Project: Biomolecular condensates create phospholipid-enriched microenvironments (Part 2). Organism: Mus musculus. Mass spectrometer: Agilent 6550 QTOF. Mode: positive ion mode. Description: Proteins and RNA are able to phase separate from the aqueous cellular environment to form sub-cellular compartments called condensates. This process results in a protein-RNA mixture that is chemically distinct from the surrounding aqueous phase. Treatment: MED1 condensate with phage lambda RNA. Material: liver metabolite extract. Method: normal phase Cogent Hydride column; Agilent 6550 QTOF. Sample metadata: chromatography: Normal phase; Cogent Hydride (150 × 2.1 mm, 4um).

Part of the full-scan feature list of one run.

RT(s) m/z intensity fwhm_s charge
37 249.1 9.3e3 19 -
37 339.1 9.0e3 3 -
37 325.0 8.6e3 9 -
38 259.1 2.4e4 5 -
38 273.1 1.8e4 8 -
38 384.0 1.8e4 16 -
38 177.1 1.3e4 19 -
38 304.2 1.3e4 45 -
38 283.2 1.1e4 41 -
38 230.1 1.1e4 11 -
38 191.1 1.0e4 10 -
38 356.3 7.8e3 6 -
38 143.1 7.6e3 16 -
39 281.2 1.9e4 11 -
39 323.2 9.0e3 9 -
39 115.1 8.4e3 6 -
40 181.1 3.2e4 6 -
40 109.1 2.0e4 8 -
40 296.1 1.8e4 41 -
40 567.0 1.5e4 12 -
40 286.2 1.4e4 10 -
40 269.2 1.4e4 13 -
40 231.2 1.1e4 11 -
40 114.1 1.1e4 26 -
40 203.1 9.7e3 30 -
40 440.4 9.7e3 9 -
40 345.3 8.1e3 7 -
40 333.1 7.8e3 13 -
40 328.3 3.2e4 11 -
40 286.2 2.9e4 11 -
40 388.3 2.5e4 8 -
40 251.2 2.0e4 6 -
40 300.2 1.6e4 13 -
40 413.4 1.5e4 15 -
40 400.1 1.2e4 16 -
40 580.1 1.2e4 6 -
40 323.2 1.2e4 42 -
40 153.1 1.1e4 17 -
40 467.4 1.1e4 10 -
42 325.2 1.8e4 12 -
